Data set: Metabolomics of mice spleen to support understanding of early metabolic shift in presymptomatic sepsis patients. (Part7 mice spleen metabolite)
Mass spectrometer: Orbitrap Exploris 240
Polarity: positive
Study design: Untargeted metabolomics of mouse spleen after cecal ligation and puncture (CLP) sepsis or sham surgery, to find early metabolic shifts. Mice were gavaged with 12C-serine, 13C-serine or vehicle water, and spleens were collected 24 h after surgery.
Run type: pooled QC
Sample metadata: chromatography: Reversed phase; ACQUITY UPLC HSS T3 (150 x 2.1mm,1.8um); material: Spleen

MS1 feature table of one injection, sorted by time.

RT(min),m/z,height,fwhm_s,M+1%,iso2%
4.60,284.122,4.4e5,2,-,-
4.60,277.182,3.8e5,3,-,-
4.61,245.077,2.9e6,3,-,-
4.61,283.129,2.3e6,3,14,-
4.61,86.096,1.8e6,3,-,-
4.61,388.255,1.7e6,3,16,-
4.61,461.272,6.0e5,3,-,-
4.61,215.139,5.9e5,3,-,-
4.61,533.354,5.3e5,3,-,-
4.61,374.240,5.3e5,3,-,-
4.61,666.691,5.2e5,3,-,-
4.61,666.441,5.1e5,3,-,-
4.61,649.597,4.6e5,2,-,-
4.61,649.798,4.6e5,2,-,-
4.61,468.220,4.5e5,3,-,-
4.61,345.002,3.6e5,2,-,-
4.61,407.250,2.8e5,3,-,-
4.62,112.051,9.6e5,3,-,-
4.62,338.075,9.1e5,3,-,-
4.62,340.198,8.3e5,5,-,-
4.62,540.986,7.2e5,3,102,-
4.62,402.246,3.9e5,2,-,-
4.62,243.077,3.4e5,2,-,-
4.62,683.164,2.8e5,3,-,-
4.63,277.103,1.6e6,3,-,-
4.63,90.055,1.2e6,3,-,-
4.63,150.058,1.1e6,3,-,-
4.63,222.656,9.8e5,3,-,-
4.63,219.098,6.8e5,3,-,-
4.63,259.092,5.9e5,3,-,-
4.63,241.080,4.9e5,3,-,-
4.63,130.050,4.2e5,3,-,-
4.63,258.174,3.7e5,4,27,-
4.64,332.076,2.3e6,3,-,-
4.64,331.234,9.0e5,3,-,-
4.64,292.151,5.9e5,3,-,-
4.64,564.665,5.5e5,3,82,-
4.64,267.145,3.3e5,3,-,-
4.65,215.103,2.9e6,3,8,-
4.65,296.172,9.3e5,3,-,-
4.65,261.090,6.0e5,3,-,-
4.65,286.187,5.4e5,3,-,-
4.65,629.996,5.4e5,3,-,-
4.65,630.196,4.3e5,3,-,-
4.65,787.242,3.8e5,3,61,-
4.65,787.494,3.6e5,3,-,-
4.65,361.245,3.3e5,3,-,-
4.65,630.397,3.1e5,3,-,-
4.65,525.164,3.1e5,3,-,-
4.65,613.855,2.8e5,3,-,-
4.66,506.955,1.8e6,3,86,-
4.66,373.256,1.1e6,3,-,-
4.66,759.929,6.6e5,3,-,-
4.66,248.653,5.1e5,3,-,-
4.66,667.407,3.0e5,3,-,-
4.66,261.108,2.9e5,3,-,-
4.66,244.171,2.8e5,3,-,-
4.67,339.660,6.9e5,3,-,-
4.67,625.397,6.9e5,3,-,-
4.67,282.142,4.9e5,3,-,-
4.67,697.789,4.9e5,4,72,-
4.67,837.346,4.7e5,3,-,-
4.67,697.956,4.3e5,3,95,-
4.67,598.393,4.1e5,3,-,-
4.67,598.535,4.0e5,3,-,-
4.67,598.248,4.0e5,3,-,-
4.67,304.150,3.9e5,3,-,-
4.67,667.208,3.2e5,3,-,-
4.67,147.076,2.8e5,3,-,-
4.68,235.129,1.9e6,3,-,-
4.69,335.177,1.9e6,2,-,-
4.69,767.908,1.0e6,3,100,-
4.69,204.087,6.5e5,3,-,-
4.69,598.309,5.6e5,3,-,-
4.69,592.972,5.2e5,3,-,-
4.69,604.377,4.6e5,3,-,-
4.69,604.578,4.1e5,3,-,-
4.69,740.963,4.1e5,3,-,-
4.69,593.173,4.1e5,3,-,-
4.69,317.182,4.0e5,3,-,-
4.69,236.113,3.6e5,3,-,-
4.71,265.085,1.4e6,3,-,-
4.71,265.687,1.0e6,3,-,-
4.71,222.656,9.5e5,3,-,-
4.71,344.062,8.6e5,3,-,-
4.71,406.220,8.2e5,3,20,-
4.71,530.366,7.9e5,3,-,-
4.71,559.320,7.8e5,3,-,-
4.71,303.166,6.8e5,3,-,-
4.71,203.613,3.8e5,3,-,-
4.72,795.447,2.8e6,3,80,-
4.72,568.976,1.6e6,2,-,-
4.72,706.466,8.6e5,4,-,-
4.72,359.240,8.4e5,3,-,-
4.72,642.242,6.7e5,4,-,-
4.72,398.227,5.9e5,3,-,-
4.72,124.052,4.6e5,3,-,-
4.72,643.923,3.6e5,3,-,-
4.72,371.744,3.3e5,3,-,-
4.72,642.516,3.3e5,5,58,-
4.72,653.612,2.8e5,5,-,-
4.73,695.824,1.1e6,3,-,-
4.73,706.265,9.2e5,3,-,-
4.73,579.854,8.6e5,3,-,-
4.73,695.623,8.3e5,3,-,-
4.73,706.165,7.9e5,3,45,-
4.73,642.333,6.5e5,4,-,-
4.73,706.365,6.5e5,4,-,-
4.73,706.566,5.7e5,3,-,-
4.73,642.423,5.6e5,3,-,-
4.73,696.025,5.3e5,3,-,-
4.73,653.884,5.1e5,5,-,-
4.73,695.422,4.8e5,3,-,-
4.73,696.225,4.7e5,3,-,-
4.73,581.179,4.7e5,3,-,-
4.73,654.156,4.5e5,5,-,-
4.73,869.528,4.4e5,3,-,-
4.73,642.151,4.3e5,5,-,-
4.73,580.188,4.3e5,3,-,-
4.73,869.277,4.3e5,3,-,-
4.73,90.055,4.1e5,4,-,-
4.73,784.738,4.1e5,3,-,-
4.73,579.687,4.0e5,4,150,-
4.73,719.071,4.0e5,4,-,-
4.73,643.823,4.0e5,4,-,-
4.73,185.165,3.1e5,4,-,-
4.73,203.103,3.1e5,2,-,-
4.73,706.064,2.7e5,5,-,-
4.74,645.532,1.2e6,3,-,-
4.74,726.348,1.2e6,3,-,-
4.74,726.222,1.0e6,4,-,-
4.74,726.098,1.0e6,3,48,-
4.74,245.113,9.9e5,3,-,-
4.74,645.755,9.2e5,3,-,-
4.74,645.643,8.9e5,3,-,-
4.74,652.583,8.5e5,3,-,-
4.74,829.825,8.4e5,3,-,-
4.74,815.476,7.0e5,3,-,-
4.74,715.246,6.7e5,3,-,-
4.74,725.972,6.5e5,3,123,-
4.74,263.124,6.4e5,3,-,-
4.74,642.059,6.0e5,5,-,-
4.74,829.681,5.8e5,3,-,-
4.74,645.866,5.5e5,4,-,-
4.74,416.262,5.3e5,3,-,-
4.74,643.623,5.2e5,3,-,-
4.74,715.024,5.1e5,3,74,-
4.74,652.983,5.1e5,3,-,-
4.74,736.479,4.8e5,3,-,-
4.74,676.608,4.7e5,3,-,-
4.74,719.371,4.7e5,2,-,-
4.74,715.135,4.6e5,3,-,-
4.74,815.223,4.6e5,3,135,-
4.74,645.977,4.5e5,3,-,-
4.74,653.793,4.3e5,3,-,-
4.74,653.702,4.1e5,3,-,-
4.74,784.516,4.1e5,3,75,-
4.74,719.171,4.0e5,4,-,-
4.74,581.381,3.8e5,4,-,-
4.74,396.222,3.6e5,3,35,-
4.74,643.722,3.6e5,4,-,-
4.74,272.160,3.3e5,3,-,-
4.74,652.382,3.3e5,3,-,-
4.74,829.538,3.2e5,3,-,-
4.74,726.726,3.2e5,3,-,-
4.74,588.722,3.1e5,4,-,-
4.74,798.856,3.0e5,3,-,-
4.74,811.527,2.9e5,3,-,-
4.75,251.106,2.2e6,3,-,-
4.75,86.096,1.6e6,3,-,-
4.75,343.209,8.5e5,3,-,-
4.75,829.968,5.4e5,3,-,-
4.75,255.132,4.5e5,2,-,-
4.75,645.420,4.4e5,4,-,-
4.75,653.975,4.2e5,4,-,-
4.75,693.455,3.6e5,3,-,-
4.75,718.971,3.1e5,3,121,-
4.75,581.280,3.0e5,5,-,-
4.75,656.629,3.0e5,3,-,-
4.76,517.280,5.4e5,3,-,-
4.76,669.437,2.7e5,4,-,-
4.77,219.712,6.7e5,2,-,-
4.78,286.187,1.1e6,3,-,-
4.78,487.251,1.0e6,3,-,-
4.78,208.653,4.4e5,3,-,-
4.78,166.072,2.8e5,3,-,-
4.79,303.145,2.5e6,3,18,-
4.79,238.124,8.6e5,3,-,-
4.79,253.068,8.2e5,3,-,-
4.79,127.050,5.5e5,3,-,-
4.79,473.272,5.5e5,3,-,-
4.79,323.064,5.4e5,3,-,-
4.79,475.241,4.9e5,3,-,-
4.79,225.087,3.9e5,3,-,-
4.80,363.212,9.6e5,3,52,-
4.80,339.059,4.8e5,2,-,-
4.80,344.721,3.7e5,2,-,-
4.80,319.866,3.6e5,3,81,-
4.80,342.177,2.7e5,3,-,-
4.82,242.114,2.8e6,3,12,-
4.82,483.220,2.3e6,3,-,-
4.82,290.135,1.8e6,3,-,-
4.82,485.327,7.7e5,3,44,-
4.82,264.095,6.6e5,3,-,-
4.82,407.207,6.2e5,3,-,-
4.82,229.155,4.8e5,3,-,-
4.82,359.723,4.1e5,3,-,-
4.82,281.640,3.5e5,3,-,-
4.82,273.108,3.1e5,3,-,-
4.82,323.887,2.8e5,2,-,-
4.83,592.655,2.8e6,3,87,-
4.83,288.203,1.7e6,3,12,-
4.83,417.222,1.1e6,3,42,-
4.83,315.194,3.2e5,3,-,-
4.83,662.662,3.0e5,3,42,-
4.83,246.145,2.9e5,3,-,-
4.83,610.628,2.8e5,3,64,-
4.84,384.188,1.7e6,3,18,-
4.84,258.145,6.3e5,3,-,-
4.85,301.205,1.4e6,3,-,-
4.85,416.262,9.9e5,3,-,-
4.85,279.101,5.8e5,4,-,-
4.85,261.090,5.8e5,4,-,-
4.85,315.646,5.4e5,3,36,-
4.85,400.230,3.8e5,3,-,-
4.85,630.285,3.4e5,3,-,-
4.85,183.076,3.2e5,3,-,-
4.86,311.124,1.3e6,3,17,-
4.86,318.177,9.7e5,3,-,-
4.86,359.265,9.3e5,3,-,-
4.86,222.656,8.2e5,3,20,-
4.86,104.071,5.4e5,4,-,-
4.86,255.095,3.3e5,3,-,-
4.86,237.163,3.2e5,3,-,-
4.86,409.245,3.2e5,3,-,-
4.87,306.166,2.0e6,3,-,-
4.87,445.733,1.4e6,3,48,-
4.87,345.213,1.1e6,3,-,-
4.87,732.379,9.3e5,3,38,-
4.87,477.249,9.2e5,3,23,-
4.87,517.160,8.9e5,3,-,-
4.87,252.159,7.0e5,9,18,-
4.87,260.160,4.9e5,3,-,-
4.87,187.108,4.8e5,3,-,-
4.87,317.159,4.1e5,3,-,-
4.87,275.125,4.0e5,3,-,-
4.87,74.060,3.9e5,22,-,-
4.87,227.100,3.2e5,3,-,-
4.87,270.145,2.7e5,3,-,-
4.88,424.206,1.0e6,3,43,-
4.88,375.235,7.1e5,3,17,-
4.88,604.895,6.9e5,3,64,-
4.88,335.188,6.2e5,3,38,-
4.88,403.599,4.6e5,3,84,-
4.88,440.225,4.4e5,2,-,-
4.88,400.256,3.4e5,4,-,-
4.88,393.652,2.8e5,3,-,-
4.89,603.262,8.6e5,3,-,-
4.89,331.198,6.5e5,3,-,-
4.89,431.261,6.1e5,3,-,-
4.89,304.187,4.1e5,3,-,-
4.89,317.182,3.1e5,3,-,-
4.90,384.711,1.9e6,3,42,-
4.90,349.185,1.1e6,3,33,-
4.90,495.273,8.1e5,3,-,-
4.90,336.729,7.1e5,3,-,-
4.90,345.225,3.3e5,3,-,-
4.92,359.240,2.2e6,3,18,-
4.92,244.129,1.1e6,5,-,-
4.92,415.197,7.3e5,2,-,-
4.92,401.982,7.1e5,2,-,-
4.92,639.358,6.5e5,3,-,-
4.92,237.090,5.3e5,3,-,-
4.92,402.232,3.0e5,5,-,-
4.92,426.246,2.9e5,3,-,-
4.93,317.218,2.0e6,3,17,-
4.93,802.455,7.6e5,3,87,-
4.93,113.035,6.7e5,3,-,-
4.93,251.064,6.4e5,2,-,-
4.93,614.172,6.3e5,3,-,-
4.93,476.278,5.6e5,5,60,-
4.93,404.175,5.6e5,3,-,-
4.93,733.274,4.6e5,3,-,-
4.93,272.682,3.9e5,3,-,-
4.93,733.107,3.9e5,3,101,-
4.93,248.666,3.2e5,3,-,-
4.93,511.979,2.9e5,4,-,-
4.94,206.139,2.0e6,3,-,-
4.94,197.626,1.5e6,3,-,-
4.94,604.318,1.4e6,3,31,-
4.94,356.745,1.3e6,3,32,-
4.94,153.066,1.3e6,3,-,-
4.94,234.650,1.1e6,3,25,-
4.94,283.158,1.0e6,3,19,-
4.94,640.414,8.7e5,3,58,-
4.94,545.297,8.3e5,3,83,-
4.94,468.293,7.7e5,3,-,-
4.94,613.971,6.1e5,3,-,-
4.94,302.662,4.9e5,3,-,-
4.94,427.278,4.6e5,3,81,-
4.94,303.166,4.5e5,3,-,-
4.94,129.102,4.3e5,3,-,-
4.94,628.665,4.3e5,4,-,-
4.94,613.771,4.2e5,3,-,-
4.94,154.050,3.5e5,3,-,-
4.94,238.144,3.4e5,9,-,-
4.94,767.211,3.2e5,4,84,-
4.94,767.465,2.9e5,3,-,-
4.95,359.265,2.6e6,3,17,-
4.95,260.635,1.8e6,3,-,-
4.95,520.263,9.3e5,3,-,-
4.95,318.631,8.4e5,3,-,-
4.95,432.220,7.7e5,3,-,-
4.95,406.698,4.9e5,3,-,-
4.95,518.282,4.6e5,3,-,-
4.95,621.373,3.7e5,4,-,-
4.95,318.127,3.2e5,3,-,-
4.96,471.220,2.4e6,3,22,-
4.96,422.240,1.7e6,3,20,-
4.96,274.140,7.1e5,5,-,-
4.96,621.173,3.7e5,4,-,-
4.96,459.291,3.1e5,3,-,-
4.96,620.972,3.0e5,4,-,-
4.96,776.466,2.9e5,3,-,-
4.96,112.051,2.8e5,3,-,-
4.97,176.092,1.8e6,3,-,-
4.97,483.266,7.8e5,3,-,-
4.97,231.134,6.7e5,2,-,-
4.97,144.065,4.7e5,3,-,-
4.97,724.394,4.2e5,3,-,-
4.98,725.946,2.0e6,3,76,-
4.98,384.704,1.9e6,3,40,-
4.98,480.293,1.9e6,3,25,-
4.98,482.236,1.4e6,3,-,-
4.98,607.319,8.0e5,3,97,-
4.98,232.137,5.9e5,3,-,-
4.98,368.229,5.9e5,3,-,-
4.98,427.234,4.3e5,3,-,-
4.99,260.160,1.2e6,3,14,-
4.99,397.219,1.1e6,2,-,-
4.99,136.076,9.9e5,3,-,-
4.99,852.961,8.8e5,3,92,-
4.99,261.085,6.6e5,3,-,-
4.99,248.653,6.5e5,2,-,-
4.99,225.121,6.3e5,2,-,-
4.99,315.166,4.9e5,5,-,-
4.99,171.113,3.5e5,4,-,-
4.99,586.949,2.8e5,3,102,-
5.00,126.066,1.1e6,3,-,-
5.00,291.119,1.0e6,3,-,-
5.00,273.108,7.7e5,3,-,-
5.00,320.182,6.1e5,3,-,-
5.00,389.251,5.3e5,3,-,-
5.00,402.246,4.5e5,3,-,-
5.00,628.660,4.4e5,4,-,-
5.00,794.475,4.0e5,4,-,-
5.00,338.182,4.0e5,2,-,-
5.00,733.102,4.0e5,3,99,-
5.00,529.819,3.9e5,3,-,-
5.00,879.721,3.3e5,3,-,-
5.00,879.920,3.2e5,3,-,-
5.00,375.235,2.9e5,5,-,-
5.00,628.516,2.9e5,5,-,-
5.00,733.603,2.8e5,4,-,-
5.02,263.124,2.0e6,3,-,-
5.02,157.097,1.9e6,3,-,-
5.02,635.380,1.2e6,4,-,-
5.02,635.581,9.6e5,3,-,-
5.02,793.973,8.8e5,3,-,-
5.02,147.076,6.7e5,3,-,-
5.02,70.065,5.9e5,3,-,-
5.02,635.180,5.7e5,4,-,-
5.02,635.781,5.6e5,4,-,-
5.02,733.269,4.6e5,3,-,-
5.02,793.722,4.1e5,5,144,-
5.02,529.652,3.7e5,3,-,-
5.02,635.982,2.8e5,5,-,-
5.03,247.111,2.7e6,3,11,-
5.03,326.182,1.6e6,3,-,-
5.03,441.209,1.2e6,3,-,-
5.03,436.272,9.9e5,3,49,-
5.03,340.198,6.2e5,3,-,-
5.04,387.271,2.1e6,3,-,-
5.04,514.226,1.3e6,2,-,-
5.04,359.240,9.0e5,3,-,-
5.04,359.265,8.0e5,3,-,-
5.04,347.229,5.9e5,3,-,-
5.04,317.219,4.1e5,3,-,-
5.04,437.251,4.0e5,3,22,-
5.04,308.150,3.0e5,3,-,-
5.05,262.165,2.2e6,3,12,-
5.05,529.225,1.5e6,2,-,-
5.05,370.209,1.5e6,3,18,-
5.05,659.378,9.1e5,3,71,-
5.05,187.108,6.7e5,3,-,-
5.05,596.765,4.3e5,3,-,-
5.05,459.292,4.0e5,3,-,-
5.05,439.921,3.8e5,2,61,-
5.05,398.203,3.5e5,2,-,-
5.05,596.564,3.3e5,3,-,-
